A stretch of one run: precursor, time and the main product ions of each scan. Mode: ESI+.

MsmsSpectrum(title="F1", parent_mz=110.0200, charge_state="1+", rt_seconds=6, peakList=[(87.0041, 100), (77.9989, 14), (88.0043, 12), (96.0092, 7), (97.0098, 6), (69.9342, 6), (72.9375, 3)])

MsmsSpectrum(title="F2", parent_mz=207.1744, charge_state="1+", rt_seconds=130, peakList=[(115.9641, 100), (207.1729, 66), (133.9746, 29), (184.0016, 10), (165.9910, 8), (147.1172, 5), (116.9726, 5), (121.0648, 4), (84.9599, 4), (95.0493, 4), (95.0856, 4), (161.1327, 3), (156.9908, 3), (133.1009, 3), (69.0451, 3), (119.0855, 3), (81.0705, 3), (149.0957, 3), (149.0594, 3)])

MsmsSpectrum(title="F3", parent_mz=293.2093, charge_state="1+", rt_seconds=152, peakList=[(293.2093, 100), (95.0857, 20), (81.0700, 15), (109.1012, 14), (57.0704, 12), (69.0702, 10), (67.0545, 9), (107.0856, 8), (71.0859, 8), (121.1013, 7), (99.0442, 7), (123.0808, 7), (83.0857, 7), (151.1121, 7), (275.2009, 6), (251.1999, 6), (123.1171, 6), (235.1697, 6), (85.1014, 6), (95.0491, 5), (133.1013, 5), (97.0649, 5), (79.0545, 5), (135.0804, 5), (276.0969, 5), (97.1014, 3), (55.0548, 3), (93.0699, 3)])

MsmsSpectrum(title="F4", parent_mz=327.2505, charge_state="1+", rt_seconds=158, peakList=[(95.0160, 100), (327.2466, 72), (77.0056, 23), (97.1013, 4), (95.0857, 4), (83.0858, 4), (81.0701, 3), (69.0703, 3)])

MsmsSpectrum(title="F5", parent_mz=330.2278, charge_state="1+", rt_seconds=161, peakList=[(171.0141, 100), (239.1130, 39), (307.2115, 22), (155.0191, 17), (153.0034, 16), (223.1182, 13), (221.1024, 9), (172.0138, 6), (240.1143, 5), (308.2140, 4), (289.2010, 3), (137.0085, 3)])

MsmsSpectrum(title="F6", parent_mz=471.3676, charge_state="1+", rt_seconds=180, peakList=[(171.0140, 100), (239.1128, 27), (153.0035, 17), (471.3676, 14), (155.0190, 13), (221.1027, 4), (172.0141, 4)])

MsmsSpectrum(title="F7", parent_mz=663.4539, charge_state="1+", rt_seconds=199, peakList=[(495.2652, 100), (383.1419, 59), (439.2010, 57), (551.3303, 47), (57.0703, 30), (327.0760, 23), (496.2704, 13), (607.3915, 13), (645.1215, 8), (552.3163, 7), (470.0097, 7), (378.9349, 6)])

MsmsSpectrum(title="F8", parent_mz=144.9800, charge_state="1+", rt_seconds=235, peakList=[(121.9661, 100), (103.9556, 19), (62.9295, 18)])

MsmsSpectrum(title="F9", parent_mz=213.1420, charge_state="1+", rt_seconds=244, peakList=[(213.1418, 100), (145.0430, 39), (129.0478, 16), (195.1313, 16), (131.0278, 9), (177.9957, 6), (85.0903, 6), (63.9580, 5)])

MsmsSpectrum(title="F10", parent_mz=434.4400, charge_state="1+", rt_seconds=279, peakList=[(434.4352, 100), (393.2972, 41), (394.3035, 5), (86.0860, 5), (302.6835, 4)])

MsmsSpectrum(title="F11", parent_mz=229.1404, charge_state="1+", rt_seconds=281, peakList=[(229.1414, 100), (211.1257, 61), (171.8397, 7), (110.0542, 5), (76.0009, 5), (151.1778, 5), (194.1195, 5), (212.1275, 5)])

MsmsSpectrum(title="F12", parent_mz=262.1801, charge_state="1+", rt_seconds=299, peakList=[(262.1799, 100), (239.9075, 44), (239.0952, 42), (58.0658, 41), (91.0574, 12), (73.0471, 8), (189.0918, 7), (234.0803, 6), (179.8022, 5)])

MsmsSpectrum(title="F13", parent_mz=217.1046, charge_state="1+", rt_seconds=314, peakList=[(217.1046, 100), (195.0012, 23), (193.0032, 12)])

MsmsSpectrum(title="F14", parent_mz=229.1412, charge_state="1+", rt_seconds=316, peakList=[(229.1410, 100), (211.1259, 38), (202.4494, 6), (226.4401, 6), (143.5355, 6), (80.8900, 6), (108.4135, 6), (103.6200, 5), (51.7610, 5), (53.5222, 4)])

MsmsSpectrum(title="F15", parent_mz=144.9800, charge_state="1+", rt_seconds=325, peakList=[(121.9660, 100), (103.9555, 19), (62.9294, 19), (144.9820, 3)])

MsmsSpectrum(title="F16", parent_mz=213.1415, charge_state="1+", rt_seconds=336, peakList=[(213.1418, 100), (145.0428, 27), (129.0479, 16), (195.1313, 13), (197.1113, 4), (162.9930, 3), (148.9769, 3), (179.1005, 3), (157.8153, 3), (180.0520, 3), (149.0544, 3)])

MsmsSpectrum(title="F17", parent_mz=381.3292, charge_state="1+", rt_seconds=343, peakList=[(381.3297, 100), (145.0430, 20), (129.0478, 17), (363.3206, 5), (75.9617, 3)])

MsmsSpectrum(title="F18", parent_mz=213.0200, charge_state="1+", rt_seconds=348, peakList=[(162.9926, 100), (213.0194, 43), (148.9770, 25)])

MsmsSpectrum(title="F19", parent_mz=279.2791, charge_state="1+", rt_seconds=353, peakList=[(279.2788, 100), (274.8536, 25), (234.8602, 16), (256.8428, 11), (246.8568, 9), (199.8914, 8), (200.8513, 8), (216.8494, 7), (217.9020, 4), (72.9373, 4), (273.8564, 3), (113.9639, 3), (228.8463, 3), (69.0451, 3), (218.8620, 3), (57.9353, 3), (255.8806, 2), (255.8454, 2), (199.8540, 2), (198.8385, 2), (214.8958, 2), (141.9584, 2), (159.9685, 1), (245.8604, 1), (90.9477, 1)])

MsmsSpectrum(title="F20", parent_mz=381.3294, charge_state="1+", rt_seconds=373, peakList=[(381.3295, 100), (145.0425, 23), (129.0477, 21), (363.3205, 9), (131.0268, 3), (277.2964, 3), (355.8378, 2), (270.0456, 2), (124.1269, 2), (162.8498, 2)])

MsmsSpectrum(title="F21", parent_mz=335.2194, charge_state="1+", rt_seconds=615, peakList=[(335.2185, 100), (103.1370, 5), (276.0625, 4), (168.2036, 4), (322.0250, 4), (276.3190, 4), (111.8532, 4), (53.9616, 4)])

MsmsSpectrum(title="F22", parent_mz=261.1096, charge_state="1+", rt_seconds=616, peakList=[(261.1086, 100), (233.9004, 20), (116.9715, 15), (238.8799, 9), (232.9020, 5), (199.8911, 4), (256.8887, 4), (248.9756, 4), (219.9444, 4)])

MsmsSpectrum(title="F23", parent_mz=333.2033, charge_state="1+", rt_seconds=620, peakList=[(333.2032, 100), (268.8723, 7), (309.8783, 5), (167.9944, 5), (246.8841, 4), (314.3789, 4), (240.2680, 4), (115.9649, 4), (228.8806, 4), (129.0965, 4), (147.1800, 3), (81.0649, 3)])

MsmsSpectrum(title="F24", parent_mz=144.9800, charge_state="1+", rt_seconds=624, peakList=[(121.9661, 100), (62.9294, 19), (103.9555, 15)])

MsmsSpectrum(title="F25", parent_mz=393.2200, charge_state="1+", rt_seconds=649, peakList=[(329.1773, 100), (347.1880, 33), (311.1674, 29), (309.1506, 24), (307.1365, 17), (327.1620, 14), (330.1820, 9), (89.0597, 5), (81.0703, 5), (109.1013, 4), (72.9371, 4), (57.0707, 4), (82.9580, 3)])

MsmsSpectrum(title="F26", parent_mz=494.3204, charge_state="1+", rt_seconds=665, peakList=[(365.1682, 100), (253.0426, 74), (309.1061, 63), (57.0704, 37), (421.2309, 25), (366.1687, 9), (310.1086, 8), (235.0692, 7), (333.1187, 7), (98.8515, 6), (54.0135, 6), (64.0603, 6), (64.0095, 5)])

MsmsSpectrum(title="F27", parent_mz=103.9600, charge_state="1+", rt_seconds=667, peakList=[(62.9295, 100), (55.1258, 4), (52.1819, 4), (62.5818, 4), (64.1398, 4)])

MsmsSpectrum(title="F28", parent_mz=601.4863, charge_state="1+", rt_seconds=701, peakList=[(229.0014, 100), (214.9857, 39), (213.0058, 23), (601.4809, 21), (232.9960, 18), (247.0124, 17), (197.0112, 16), (267.0902, 5), (230.9806, 5), (230.0024, 5), (198.9910, 5), (281.1064, 5), (283.0865, 5), (297.1027, 4), (229.0236, 4), (299.0799, 3)])

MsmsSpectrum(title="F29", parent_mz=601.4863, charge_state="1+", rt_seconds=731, peakList=[(229.0017, 100), (214.9859, 46), (601.4845, 38), (213.0067, 30), (247.0117, 25), (232.9965, 23), (197.0117, 20), (281.1068, 13), (267.0898, 12), (198.9900, 12), (248.9915, 9), (283.0841, 9), (230.0033, 9), (230.9816, 8), (297.1011, 6), (299.0801, 6)])

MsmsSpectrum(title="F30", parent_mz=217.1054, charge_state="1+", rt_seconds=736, peakList=[(217.1048, 100), (195.0013, 21), (193.0039, 12), (153.9407, 5), (63.0103, 4), (74.0083, 4)])

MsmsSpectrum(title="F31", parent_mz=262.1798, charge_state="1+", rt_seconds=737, peakList=[(262.1798, 100), (239.9080, 51), (239.0951, 40), (58.0656, 16), (91.0574, 13), (73.0473, 8), (189.8799, 8), (114.1453, 7), (51.0546, 6)])

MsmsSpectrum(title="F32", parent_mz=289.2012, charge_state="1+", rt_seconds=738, peakList=[(171.0141, 100), (267.0581, 42), (153.0036, 23), (155.0192, 21), (239.1125, 10), (121.9661, 6), (172.0140, 6), (265.0424, 5), (247.0350, 4), (95.9499, 4)])

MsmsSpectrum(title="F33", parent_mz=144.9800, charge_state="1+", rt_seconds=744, peakList=[(121.9661, 100), (62.9295, 20), (103.9555, 17)])

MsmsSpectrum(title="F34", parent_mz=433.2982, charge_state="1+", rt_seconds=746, peakList=[(229.0014, 100), (214.9856, 49), (433.2975, 33), (213.0070, 30), (247.0122, 28), (197.0114, 17), (267.0898, 16), (281.1048, 16), (232.9966, 15), (230.0013, 14), (297.0999, 12), (283.0845, 11), (198.9908, 10), (299.0783, 10), (248.9918, 9), (230.9812, 5), (393.2979, 4), (282.1057, 3)])

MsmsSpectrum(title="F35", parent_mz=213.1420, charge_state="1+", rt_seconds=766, peakList=[(213.1420, 100), (145.0429, 32), (195.1311, 26), (129.0476, 21), (197.1106, 7), (127.0562, 5), (162.9936, 5)])

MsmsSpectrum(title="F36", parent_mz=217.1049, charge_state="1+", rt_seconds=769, peakList=[(217.1051, 100), (195.0014, 35), (193.0034, 16), (54.9734, 3), (123.9247, 3)])

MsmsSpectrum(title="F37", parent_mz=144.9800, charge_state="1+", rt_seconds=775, peakList=[(121.9661, 100), (103.9555, 18), (62.9295, 18)])

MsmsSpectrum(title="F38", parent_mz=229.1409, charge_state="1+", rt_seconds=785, peakList=[(229.1408, 100), (211.1261, 63), (181.9621, 6), (120.0192, 6)])

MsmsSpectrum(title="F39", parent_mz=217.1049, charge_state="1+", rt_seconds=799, peakList=[(217.1048, 100), (195.0013, 44), (193.0036, 22), (150.9752, 3), (194.0070, 3), (213.0744, 2), (162.9939, 2), (53.0641, 2)])

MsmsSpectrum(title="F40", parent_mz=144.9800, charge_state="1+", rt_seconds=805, peakList=[(121.9660, 100), (103.9555, 20), (62.9294, 19), (144.9820, 3)])

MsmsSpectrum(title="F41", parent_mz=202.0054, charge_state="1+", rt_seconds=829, peakList=[(121.9662, 100), (181.0033, 71), (162.9927, 32), (113.9637, 23), (139.9766, 14), (144.9821, 12), (103.9555, 11), (131.9743, 10), (193.0033, 8), (195.0015, 8), (62.9294, 7), (148.9772, 6), (190.9985, 6), (90.9767, 6), (150.9757, 4), (153.0085, 4), (138.9926, 3)])

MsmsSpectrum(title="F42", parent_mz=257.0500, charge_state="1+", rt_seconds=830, peakList=[(162.9927, 100), (193.0034, 70), (207.0014, 20), (213.0198, 19), (148.9771, 16), (150.9751, 16), (206.0183, 12), (207.0191, 11), (207.0381, 10), (208.0392, 8), (216.0200, 7), (225.0199, 7), (234.0293, 5), (189.0083, 5), (160.9771, 4), (174.9928, 4), (140.0682, 4), (235.0324, 4), (120.9872, 4)])

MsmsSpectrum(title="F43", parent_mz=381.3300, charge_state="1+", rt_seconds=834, peakList=[(381.3295, 100), (145.0427, 22), (129.0479, 18), (363.3175, 7), (365.2986, 4), (69.0450, 2), (131.0272, 2), (301.8108, 2), (352.7946, 1), (370.8092, 1), (147.0209, 1), (291.2199, 1), (229.0451, 1), (353.8721, 1), (121.1157, 1)])

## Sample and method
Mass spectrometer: Q Exactive
Study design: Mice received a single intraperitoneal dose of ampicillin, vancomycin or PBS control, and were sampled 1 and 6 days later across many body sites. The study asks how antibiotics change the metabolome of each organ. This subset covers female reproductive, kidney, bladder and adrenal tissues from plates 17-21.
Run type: blank
Method: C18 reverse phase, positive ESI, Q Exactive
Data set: ABX 3D Mouse Plates 17-21
Tags: Antibiotics, mouse models
